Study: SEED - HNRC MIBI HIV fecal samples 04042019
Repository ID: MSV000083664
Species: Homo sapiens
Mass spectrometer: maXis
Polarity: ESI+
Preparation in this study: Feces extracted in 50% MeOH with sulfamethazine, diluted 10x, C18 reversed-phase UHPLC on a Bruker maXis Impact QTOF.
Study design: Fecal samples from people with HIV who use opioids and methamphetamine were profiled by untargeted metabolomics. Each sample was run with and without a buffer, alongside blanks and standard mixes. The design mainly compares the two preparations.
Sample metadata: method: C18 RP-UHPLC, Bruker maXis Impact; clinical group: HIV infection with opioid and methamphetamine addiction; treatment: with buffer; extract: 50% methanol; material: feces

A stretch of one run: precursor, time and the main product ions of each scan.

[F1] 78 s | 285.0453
110.0458|10
112.0645|4
142.0184|15
143.0226|19
144.0323|37
152.0658|7
176.0053|100
177.0106|11
178.0023|7
184.0434|11
251.0547|9
283.1613|10
285.0423|21

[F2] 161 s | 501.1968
261.1280|6
305.1576|7
307.0836|14
325.0912|10
326.0930|3
331.1699|5
349.1807|8
351.1073|7
369.1208|13
393.2090|54
394.2130|11
413.1420|8
457.1749|6
501.1978|100

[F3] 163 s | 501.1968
129.0985|7
217.1058|7
261.1295|12
263.0569|6
305.1579|10
307.0809|28
325.0923|12
349.1825|16
351.1035|12
369.1190|11
393.2105|58
394.2129|7
413.1457|11
501.1961|100

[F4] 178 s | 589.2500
133.0844|4
287.1472|5
305.1562|6
307.0825|9
349.1852|6
351.1092|12
369.1162|5
395.1302|4
413.1447|4
437.2362|5
481.2579|21
482.2631|6
545.2183|4
589.2492|100

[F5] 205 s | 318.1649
89.0582|100
100.9918|36
189.0456|42
315.6609|51

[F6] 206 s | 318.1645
89.0606|18
172.0404|21
293.6436|19
316.2818|100

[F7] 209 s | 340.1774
87.0417|10
89.0600|84
90.0633|10
110.0711|10
133.0848|97
134.0893|11
144.0748|16
145.0145|11
177.1101|34
233.0723|17
331.1751|10
337.6708|16
340.1766|100

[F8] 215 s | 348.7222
71.0498|6
73.0295|20
80.0553|5
87.0438|10
89.0602|100
102.0680|15
124.0817|9
129.0997|5
133.0853|69
134.0881|6
177.1109|23
221.1363|5

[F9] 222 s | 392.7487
73.0295|10
80.0544|9
87.0447|9
89.0600|100
102.0682|15
111.0733|4
120.0786|3
124.0801|10
133.0853|93
134.0892|6
144.0713|3
155.0957|4
177.1108|28
391.1962|3

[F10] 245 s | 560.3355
73.0291|10
80.0549|11
87.0446|8
89.0598|70
102.0673|27
124.0797|19
133.0852|100
134.0900|9
144.0767|12
146.0932|8
155.0981|10
166.0897|9
177.1116|34
221.1383|7

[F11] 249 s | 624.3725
89.0596|6
133.0853|10
144.0765|2
166.0894|2
177.1111|5
221.1383|1
393.9699|3
413.9756|2
455.9874|2
475.9933|3
477.9888|4
540.0052|11
558.0183|4
622.0282|100

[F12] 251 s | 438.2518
89.0597|100
102.0674|11
124.0801|8
133.0851|72
134.0886|13
144.0750|30
166.0885|11
174.0741|12
177.1118|44
189.0428|11
221.1397|16
233.0691|13
251.0785|9
393.2077|10

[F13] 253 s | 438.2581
80.0548|13
87.0409|15
89.0593|100
102.0669|18
124.0795|17
133.0849|86
134.0907|13
144.0774|37
155.0978|14
166.0886|12
177.1107|70
178.1169|21
188.1075|11
221.1368|22

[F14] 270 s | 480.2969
315.2311|2
357.2375|1
375.2471|2
380.3303|19
381.3341|5
382.3458|100
383.3497|26
384.3538|4
398.3382|6
399.3488|1
400.3581|2
403.2480|1
445.2547|3
478.2978|6

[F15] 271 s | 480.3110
283.1737|1
315.2317|2
380.3308|14
381.3344|4
382.3470|100
383.3501|31
384.3531|5
398.3412|4
399.3458|3
400.3543|3
478.3011|4

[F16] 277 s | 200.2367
116.1415|28
200.2365|100

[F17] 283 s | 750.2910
69.0329|13
113.0586|26
129.0525|8
129.1037|9
202.1583|7
295.0755|41
359.0361|22
377.0481|7
444.1247|22
578.1993|9
594.2473|29
595.2242|100
596.2277|29
597.2211|9

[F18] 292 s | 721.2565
69.0337|9
113.0592|28
217.1718|7
265.0635|44
266.0686|11
329.0255|57
330.0256|7
331.0321|7
347.0368|10
414.1166|35
415.1182|8
565.2137|100
566.2151|39
567.2131|12

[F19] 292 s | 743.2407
86.0963|7
89.0600|4
124.0808|4
144.0786|4
177.1143|3
210.1170|3
588.2101|3
743.2388|100

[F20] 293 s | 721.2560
69.0336|8
113.0590|29
120.0791|11
133.0864|8
164.1084|7
265.0636|38
329.0261|58
330.0358|10
347.0372|7
414.1147|19
415.1206|10
565.2136|100
566.2139|29
567.2137|16

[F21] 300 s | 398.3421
98.0047|2
98.0973|1
121.0642|1
127.0490|1
138.0363|1
155.0256|1
169.0804|1
396.3225|2
398.3421|100

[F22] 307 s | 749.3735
129.0520|8
171.0961|11
252.1729|5
361.1898|6
465.2520|7
519.2423|35
520.2498|9
536.2657|35
537.2704|10
580.2588|52
581.2633|20
651.4081|100
652.4119|35
653.4171|12

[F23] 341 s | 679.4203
355.2625|1
357.2671|1
373.2732|2
374.2775|1
411.2505|41
412.2538|12
413.2656|100
414.2691|27
415.2774|7
431.2783|2

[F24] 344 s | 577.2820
142.9381|20
160.9505|1
177.1112|1
290.1479|1
291.1409|2
311.1256|100
312.1290|13
313.1243|6
329.1368|3

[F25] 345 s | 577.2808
120.9559|1
133.0844|1
142.9377|28
144.9350|2
291.1389|1
311.1263|100
312.1283|15
313.1243|6
329.1381|5
352.1537|1

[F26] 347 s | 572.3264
89.0599|19
120.9562|56
133.0863|14
142.9377|23
147.0802|7
173.0936|9
177.1122|13
259.2038|18
289.1443|100
290.1466|17
311.1272|79
522.3084|6
525.2844|6
569.3179|6

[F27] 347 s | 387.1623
136.9210|100
138.9181|7
145.1009|5
147.1146|11
154.9322|70
172.9413|38
190.9534|20
305.1078|19
323.1187|22
325.2523|10
341.1299|29
342.1338|6
353.2462|4
359.1415|8

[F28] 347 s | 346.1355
136.9209|100
138.9160|6
154.9317|69
172.9425|33
174.9365|3
190.9530|10
208.9650|3
210.8924|3
225.1537|5
261.1814|3
305.1069|11
323.1192|8
341.1330|7

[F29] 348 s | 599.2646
89.0592|3
133.0851|7
142.9378|16
147.0825|3
259.2067|7
311.1258|100
312.1291|16
313.1254|17
329.1362|4
331.1407|2
437.2361|2
525.2926|2
569.3225|2
599.2577|6

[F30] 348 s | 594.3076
120.9561|4
133.0843|2
142.9382|17
177.1090|2
274.8832|2
289.1426|2
290.1498|2
292.8932|2
311.1262|100
312.1291|13
313.1248|5
329.1388|4
443.0680|1
544.3253|2

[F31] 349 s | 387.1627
136.9211|100
138.9183|6
154.9315|59
156.9276|6
172.9419|38
190.9542|16
192.8767|4
208.9613|3
261.1728|5
305.1090|15
323.1194|13
341.1295|23
342.1358|3
359.1394|4

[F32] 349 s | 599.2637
89.0594|1
133.0846|2
142.9381|18
147.0807|2
173.0958|2
177.1115|2
259.2029|4
311.1256|100
312.1299|21
313.1243|14
314.1286|2
319.2237|2
329.1313|3
599.2604|6

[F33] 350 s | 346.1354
123.0450|3
136.9212|100
138.9162|5
154.9319|59
172.9428|30
174.9383|2
190.9510|13
192.8776|2
241.1502|3
261.1738|5
305.1043|8
323.1204|5
341.1268|4

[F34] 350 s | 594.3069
89.0600|1
120.9567|1
142.9376|17
274.8801|2
292.8885|1
311.1262|100
312.1292|12
313.1269|4
329.1363|3
349.1855|1
425.0611|2
443.0667|1
544.3206|5
544.8185|3

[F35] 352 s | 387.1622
136.9207|100
154.9322|78
172.9424|44
190.9529|15
208.9659|3
225.1533|4
243.1595|4
261.1715|5
305.1085|20
323.1192|32
341.1295|29
342.1371|4
359.1430|12
377.1495|3

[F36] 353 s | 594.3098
142.9378|14
256.8745|1
274.8811|2
291.1386|1
292.8917|2
311.1254|100
312.1289|14
313.1261|4
329.1382|4
425.0625|1
443.0687|2
544.3240|11
544.8223|6
545.3221|4

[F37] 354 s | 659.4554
163.1479|4
175.1477|3
195.1378|4
215.1786|5
221.1539|4
243.2101|4
247.1678|4
254.2111|12
275.1998|4
321.2578|4
339.2675|9
357.2784|100
358.2820|28
359.2847|4

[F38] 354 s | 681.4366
293.2197|15
294.2248|1
357.2795|3
358.2823|3
359.2849|2
413.2664|2
415.2817|100
416.2851|25
417.2877|3
433.2917|13
434.2963|3
632.3728|2
632.8770|1

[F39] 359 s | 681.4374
293.2191|8
357.2778|3
358.2810|2
359.2850|2
413.2664|7
414.2720|2
415.2817|100
416.2845|27
417.2902|3
433.2934|12
434.2943|3
632.3746|1
632.8705|1

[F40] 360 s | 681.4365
133.0840|1
293.2194|6
357.2770|4
358.2814|2
359.2864|2
413.2656|7
414.2737|2
415.2819|100
416.2837|26
417.2896|4
433.2918|10
434.2922|3

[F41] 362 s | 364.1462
98.0061|61
136.9192|9
140.0522|100
141.0536|17
142.0483|13
154.9317|8
171.0975|12
197.0740|24
198.0758|13
250.1589|16
251.1623|6
276.1964|6
361.2326|7
362.2423|8

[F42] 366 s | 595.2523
89.0594|2
121.0654|2
133.0849|6
142.9380|7
165.0907|3
177.1118|2
205.1590|4
249.1838|5
311.1258|40
312.1281|4
329.1387|2
475.3041|3
575.3810|2
595.2526|100

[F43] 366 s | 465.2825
120.9672|9
195.0024|17
299.2590|40
300.2618|13
301.2672|5
397.3083|5
401.2082|15
402.2026|4
419.2162|100
420.2201|37
421.2220|5
462.2585|9
463.2670|14
465.2820|99

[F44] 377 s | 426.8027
90.0547|35
223.1364|14
241.1471|13
259.1581|22
266.1785|54
284.1898|81
285.1926|15
302.1995|62
310.1682|67
311.1741|13
320.2096|12
328.1793|100
329.1828|18
346.1901|25

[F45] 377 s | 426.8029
90.0551|47
223.1381|14
241.1488|15
259.1593|18
266.1792|59
284.1898|81
285.1921|14
302.2004|78
310.1681|72
311.1719|19
320.2090|13
328.1798|100
329.1823|16
346.1906|25

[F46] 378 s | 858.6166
316.1859|100
317.1894|16
318.1920|2
587.4008|2
757.4717|1
758.4745|4
759.4783|1

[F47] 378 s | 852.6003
310.1697|10
311.1266|30
316.1863|100
328.1803|22
399.2167|8
537.3947|6
581.3844|100
582.3873|33
583.3887|7
599.3937|6
752.5154|15
753.5200|8
757.4719|65
758.4760|26

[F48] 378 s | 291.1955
95.0858|8
112.0379|15
128.0013|24
146.0111|10
164.0228|13
223.1388|20
241.1474|32
242.1505|8
243.1594|9
259.1568|22
266.1780|62
277.1696|9
282.1799|10
284.1898|100

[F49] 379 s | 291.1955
95.0842|9
112.0369|12
146.0149|8
223.1375|28
235.0627|12
239.1290|8
241.1461|13
259.1592|38
261.1733|9
266.1768|77
277.1676|13
282.1716|11
284.1888|100
285.1963|9

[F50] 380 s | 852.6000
310.1692|9
311.1263|30
316.1859|100
328.1793|16
346.1934|5
399.2185|7
581.3840|77
582.3883|26
583.3901|5
752.5168|13
753.5182|7
757.4720|62
758.4745|24
759.4788|5

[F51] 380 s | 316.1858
95.0858|3
134.0216|3
268.2995|10
270.1703|3
272.1940|4
280.3008|5
298.3103|16
299.3171|2
307.1941|2
316.1853|100

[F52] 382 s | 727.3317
133.0841|1
277.2149|1
282.2794|1
313.2736|23
314.2771|6
436.2813|2
454.2941|6
455.2969|1
607.3848|1
625.3895|3
626.3941|3
627.3979|4
676.3937|1
727.3314|100

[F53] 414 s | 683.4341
133.0847|1
683.4339|100

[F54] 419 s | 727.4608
133.0863|1
727.4606|100

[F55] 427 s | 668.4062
667.4031|100
668.4071|37

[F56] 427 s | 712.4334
711.4294|100
712.4325|36

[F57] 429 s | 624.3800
331.9536|1
393.9686|2
413.9778|1
415.9717|2
455.9862|2
457.9847|1
475.9920|2
477.9905|4
540.0068|11
541.0074|2
558.0168|4
622.0289|100
624.3801|53

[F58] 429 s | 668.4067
667.4029|100
668.4063|34

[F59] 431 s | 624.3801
331.9531|2
393.9708|2
413.9757|2
415.9747|2
455.9880|2
475.9931|3
477.9893|4
540.0064|12
541.0084|2
558.0170|4
622.0292|100
624.3804|20

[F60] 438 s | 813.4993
101.0588|3
102.0624|1
147.0764|1
233.1836|1
277.2130|1
278.2184|1
343.2282|1
809.5528|1
810.5444|2
811.5703|1
813.4974|100

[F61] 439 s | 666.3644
128.9501|1
133.0854|2
165.0919|1
177.1136|2
233.1886|2
277.2169|2
278.2157|1
321.2440|1
343.2249|1
607.3831|1
608.3869|1
663.4065|1
664.4614|1
666.3661|100

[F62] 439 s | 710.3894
133.0839|4
177.1089|3
233.1839|5
234.1991|3
261.0326|2
277.2169|6
278.2159|2
343.2231|2
653.4132|2
707.4285|3
708.4858|3
710.3913|100

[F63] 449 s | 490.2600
80.9472|5
121.0637|8
128.9526|6
133.0897|7
263.0477|6
317.2097|5
319.1098|10
375.1701|8
376.1784|6
431.2776|11
487.3519|9
488.3719|12
490.2620|100

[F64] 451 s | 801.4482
69.0340|7
113.0591|20
115.0737|3
120.0812|4
227.0499|3
254.2110|100
255.2147|16
409.2151|7
463.2375|3
494.3065|5
495.3037|3
645.4037|75
646.4070|30
647.4104|9

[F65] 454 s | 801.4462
69.0346|7
113.0588|13
115.0731|9
252.1955|5
254.2108|100
255.2143|16
392.1958|5
409.2213|8
494.3044|10
645.4047|73
646.4054|33
647.4091|9
799.4558|6
799.5248|9

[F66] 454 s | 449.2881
109.0971|4
166.0975|4
446.2292|14
447.2378|4
447.3070|49
449.2865|100

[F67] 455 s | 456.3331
71.0856|35
101.0600|100
121.0647|43
382.3474|23

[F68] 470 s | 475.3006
182.0881|1
251.0471|12
252.0427|2
307.1080|8
363.1706|8
364.1741|3
475.3040|100

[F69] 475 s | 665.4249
89.0596|3
129.0908|2
133.0832|1
177.1102|1
233.1913|2
277.2187|3
321.2369|2
325.2112|1
361.2302|2
665.4231|100

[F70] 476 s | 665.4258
121.0658|2
133.0861|3
233.1895|3
253.9036|2
277.2151|5
361.2317|2
663.4281|2
665.4236|100

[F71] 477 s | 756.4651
89.0628|6
133.0851|13
166.0891|4
177.0906|9
178.0963|9
184.0717|8
221.1368|4
233.1836|4
305.1600|4
712.4354|8
712.9377|9
753.4799|17
754.4810|7
756.4626|100

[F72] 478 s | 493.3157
165.0908|16
166.0927|4
363.1644|3
493.3146|100

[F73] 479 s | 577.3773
133.0897|1
228.1053|1
233.1959|1
277.2189|2
519.2734|1
559.4013|1
577.3768|100

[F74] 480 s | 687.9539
87.0442|28
133.0867|100
144.0753|37
177.1156|43
522.3044|23
646.9053|24
685.3881|32

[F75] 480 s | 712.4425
89.0618|6
133.0870|10
177.0910|15
668.4125|5
668.9197|10
709.4534|14
710.4559|4
712.4430|100

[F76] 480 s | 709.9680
133.0860|51
177.0916|87
178.0941|19
233.1959|35
261.0396|19
277.2206|40
566.5596|33
668.4215|100
668.9124|41
669.4132|39
690.5597|20
706.4655|29

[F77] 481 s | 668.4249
89.0608|2
133.0878|4
177.0931|2
177.1142|4
214.1198|1
277.2258|1
325.2152|1
664.9028|1
665.4415|8
665.9129|2
666.4406|6
668.4235|100

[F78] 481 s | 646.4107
89.0612|3
129.0919|1
133.0889|3
177.0939|3
177.1155|3
295.1224|1
643.4084|3
643.9117|1
646.4108|100

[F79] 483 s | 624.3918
331.9565|1
351.9632|1
393.9746|3
413.9807|2
415.9761|2
455.9937|2
475.9974|2
477.9919|5
540.0109|11
541.0127|1
558.0222|4
621.4062|1
622.0350|100
624.3909|10

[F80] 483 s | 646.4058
89.0601|5
177.1141|2
239.1077|3
643.3974|2
644.0231|2
646.4041|100

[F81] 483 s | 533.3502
107.0861|2
120.9663|3
142.0280|3
164.0091|5
165.0937|3
177.1107|2
421.2256|2
533.3493|100

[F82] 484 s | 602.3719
89.0597|3
133.0859|4
177.0912|1
213.0870|2
239.1065|1
599.3575|1
602.3720|100

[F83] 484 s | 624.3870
289.9446|1
331.9558|2
351.9605|1
393.9706|3
413.9770|2
415.9733|2
455.9868|2
475.9935|3
477.9900|5
540.0065|12
541.0080|2
558.0169|4
622.0291|100
624.3851|4

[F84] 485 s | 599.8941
89.0587|73
133.0844|100
177.0888|67
213.0894|69
239.1047|52
486.3637|49

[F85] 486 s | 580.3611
128.9539|2
133.0863|3
287.1493|3
567.3253|2
577.3716|17
578.3785|7
580.3584|100

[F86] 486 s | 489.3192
450.3372|3
486.3605|5
489.3177|100

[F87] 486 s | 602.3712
239.1076|3
599.3521|4
602.3708|100

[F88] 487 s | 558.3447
89.0603|3
124.9365|3
177.0946|3
185.9909|6
233.1870|3
556.3589|5
558.3460|100

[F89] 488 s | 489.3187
128.9508|9
449.3369|17
450.3394|6
489.3190|100

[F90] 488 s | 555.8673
124.9378|75
185.9905|100

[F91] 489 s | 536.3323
120.9650|25
128.9532|7
164.0085|15
177.0913|7
533.3535|19
534.3432|10
536.3328|100
